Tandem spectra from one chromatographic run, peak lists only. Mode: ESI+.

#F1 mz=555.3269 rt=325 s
mz,intensity
85.0332,95
119.0893,31
122.0310,28
130.0550,15
130.0898,55
133.1050,20
144.1060,62
164.0417,23
183.0688,30
189.1672,27
203.1827,26
243.1478,21
274.1134,31
333.2090,100
334.2133,24
355.2648,15
378.2659,17
394.2991,14

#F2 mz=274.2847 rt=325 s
mz,intensity
70.0707,12
71.0745,4
85.1083,4
88.0804,49
102.0964,23
106.0691,4
106.0906,47
130.0798,5
131.0911,5
133.1050,4
145.1053,5
212.2395,7
224.1266,4
230.2517,17
231.2545,4
256.2669,100
257.2700,24

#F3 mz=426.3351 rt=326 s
mz,intensity
133.1051,4
145.1042,3
147.1207,4
159.1198,4
199.1507,4
213.1667,8
227.1467,3
227.1818,4
245.1553,7
247.1711,4
261.1892,3
337.2556,5
355.2655,100
356.2687,25
357.2733,4
373.2763,10

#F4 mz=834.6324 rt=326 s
mz,intensity
337.2546,3
355.2654,91
356.2690,23
373.2759,100
374.2797,26
375.2828,4
391.2869,10
426.3234,34
427.3265,10
431.2789,11

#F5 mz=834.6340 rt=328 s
mz,intensity
355.2653,80
356.2696,25
357.2737,5
373.2764,100
374.2816,24
375.2838,4
391.2878,11
426.3240,36
427.3260,9
431.2789,7

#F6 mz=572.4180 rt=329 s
mz,intensity
103.0801,15
117.0955,9
131.0745,100
132.0784,9
175.1389,6
189.1146,10
247.1571,4
505.3381,15

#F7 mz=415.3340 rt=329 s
mz,intensity
85.0335,32
107.0907,24
123.1218,15
133.1055,14
135.1202,17
145.1046,26
147.1215,18
159.1219,27
161.1361,16
173.1350,14
199.1518,18
213.1663,24
227.1844,18
241.1997,13
255.2149,15
289.2188,15
397.3132,100
398.3166,36

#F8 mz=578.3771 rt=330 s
mz,intensity
505.3369,100
506.3411,24
507.3456,4

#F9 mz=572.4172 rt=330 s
mz,intensity
103.0796,16
117.0949,8
131.0741,100
132.0779,8
175.1354,3
189.1154,8
247.1578,4
505.3360,16

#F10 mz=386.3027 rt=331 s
mz,intensity
81.0751,30
83.0893,15
85.0323,11
93.0746,19
95.0898,99
96.0937,10
105.0741,40
109.1060,100
110.1101,11
121.0682,8
123.1204,24
144.1060,28
147.1223,9
165.1678,50
183.1792,49
189.1685,8
327.2205,11
369.2426,8

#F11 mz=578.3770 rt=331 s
mz,intensity
505.3362,100
506.3396,27
507.3417,5

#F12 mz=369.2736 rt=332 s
mz,intensity
95.0909,44
107.0892,34
131.0895,39
133.1039,43
135.1257,38
137.0653,50
147.1203,86
157.1074,41
159.1213,85
161.1381,33
173.1345,36
199.1466,34
211.1520,36
334.3109,71
355.2643,100

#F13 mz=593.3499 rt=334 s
mz,intensity
124.0800,7
180.1059,100
181.1094,13
303.1739,58
304.1752,13
343.1675,12
344.1753,7
462.2687,6
468.2515,8
469.2557,3

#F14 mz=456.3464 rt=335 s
mz,intensity
81.0749,10
85.0333,100
95.0902,14
107.0895,12
109.1054,12
121.1053,35
133.1050,12
135.1209,32
144.1061,30
147.1211,15
149.1363,17
161.1361,15
165.1312,10
259.2087,16
277.2187,72
278.2226,13
361.2397,15
379.2504,21

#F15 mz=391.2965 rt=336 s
mz,intensity
107.0908,22
119.0901,21
133.1050,27
145.1059,26
147.1196,29
159.1189,25
161.1353,34
187.1519,20
201.1677,30
213.1664,25
215.1829,92
309.2606,35
327.2701,100
328.2760,28
337.2545,25
355.2672,70
373.2760,19
389.2663,22

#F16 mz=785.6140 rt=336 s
mz,intensity
135.1216,4
161.1366,5
221.1572,5
327.2698,15
328.2735,3
339.2720,7
355.2659,13
357.2817,100
358.2841,24
373.2750,20
374.2798,6
391.2856,6

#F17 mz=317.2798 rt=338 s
mz,intensity
81.0750,59
83.0912,47
95.0902,100
97.1056,48
107.0898,43
109.1055,69
111.1213,26
119.0897,40
121.1048,63
123.1208,33
133.1049,60
135.1215,54
137.0631,41
147.1208,49
149.1367,46
161.1378,37
163.1523,30
245.2310,27

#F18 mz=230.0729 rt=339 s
mz,intensity
115.0588,7
130.0333,16
156.0854,9
158.0641,41
159.0668,5
168.0871,4
169.0561,35
170.0625,11
174.0402,27
184.0260,5
184.0802,5
196.0812,5
197.0872,10
202.0359,100
202.0726,8
203.0411,7
204.0322,4
215.0415,4

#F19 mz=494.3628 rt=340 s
mz,intensity
85.0334,50
86.0372,3
123.0483,89
124.0515,8
137.0629,5
144.1062,15
147.0468,3
149.0641,5
163.0788,6
165.0959,3
305.2506,23
306.2542,6
333.2458,100
334.2476,23
351.2557,3
435.2758,22
436.2795,8

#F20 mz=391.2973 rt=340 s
mz,intensity
107.0898,26
133.1045,28
135.1210,20
145.1057,32
147.1208,48
159.1209,33
161.1358,41
173.1364,20
187.1510,19
199.1509,31
201.1674,29
213.1667,28
215.1820,44
309.2604,58
327.2702,56
337.2551,34
355.2657,100
373.2751,29

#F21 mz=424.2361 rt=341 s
mz,intensity
114.0960,12
120.0840,26
121.1049,8
147.1209,7
148.0093,8
149.1007,21
159.1217,10
161.1342,8
171.1142,8
186.1298,12
189.1303,8
201.1397,8
214.1260,7
229.1361,7
231.1517,100
232.1540,13
353.2474,8
409.3116,7

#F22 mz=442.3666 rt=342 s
mz,intensity
81.0744,4
83.0906,5
85.0333,100
86.0373,4
95.0899,7
97.1055,5
109.1055,8
111.1213,4
121.1057,3
123.1211,5
133.1061,3
135.1208,4
144.1059,21
147.1196,5
149.1003,4
161.1364,4
263.2396,6
365.2728,4

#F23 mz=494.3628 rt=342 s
mz,intensity
85.0335,45
123.0480,82
124.0510,6
137.0623,5
144.1063,14
147.0458,3
149.1001,14
151.0791,4
163.0807,6
165.0931,4
189.1316,4
305.2506,23
333.2449,100
334.2495,32
351.2568,4
435.2742,24
436.2766,7
449.2602,3

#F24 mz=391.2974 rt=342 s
mz,intensity
105.0740,25
107.0900,18
119.0890,16
133.1062,38
135.1212,19
145.1059,23
147.1201,25
159.1205,71
161.1360,25
173.1373,22
199.1512,21
201.1684,17
213.1681,30
215.1825,16
337.2534,27
355.2661,100
356.2684,27
373.2781,20

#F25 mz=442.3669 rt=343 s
mz,intensity
83.0914,4
85.0335,100
86.0374,5
95.0901,6
97.1059,5
107.0901,6
109.1066,5
121.1042,5
123.1208,6
133.1056,9
135.1207,7
144.1058,21
147.1224,5
149.1000,19
175.1525,4
189.1318,7
263.2379,5
369.2774,6

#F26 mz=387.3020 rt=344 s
mz,intensity
105.0737,19
107.0906,22
119.0893,25
121.1054,23
133.1039,32
135.1203,26
145.1058,32
147.1207,43
149.1370,22
159.1212,47
161.1364,38
163.1156,17
173.1370,29
199.1485,20
213.1671,22
254.2054,16
337.2554,29
369.2809,100

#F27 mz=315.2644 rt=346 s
mz,intensity
79.0592,21
81.0752,81
93.0751,34
95.0902,100
107.0900,40
109.1054,88
119.0906,24
121.1053,49
123.1208,28
133.1056,31
135.1209,48
147.1208,33
149.1358,24
155.1106,26
159.1208,23
161.1363,22
261.2237,43
279.2342,31

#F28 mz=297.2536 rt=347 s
mz,intensity
67.0594,33
79.0590,30
81.0753,78
93.0745,49
95.0902,100
97.1066,18
107.0894,43
109.1051,60
119.0876,16
121.1056,45
123.1201,23
133.1065,29
135.1207,37
145.1045,17
147.1219,24
161.1363,20
261.2235,31
279.2340,20

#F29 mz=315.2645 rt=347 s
mz,intensity
67.0602,22
79.0594,19
81.0750,82
93.0742,40
95.0902,100
105.0740,17
107.0899,34
109.1055,77
121.1055,47
123.1213,28
131.0895,21
133.1054,22
135.1212,43
145.1054,18
147.1207,28
161.1366,22
261.2236,25
279.2344,28

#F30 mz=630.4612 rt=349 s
mz,intensity
103.0800,13
117.0941,8
131.0745,100
132.0775,7
175.1366,3
189.1152,8
247.1553,3
563.3793,10

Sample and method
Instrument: impact
Sample: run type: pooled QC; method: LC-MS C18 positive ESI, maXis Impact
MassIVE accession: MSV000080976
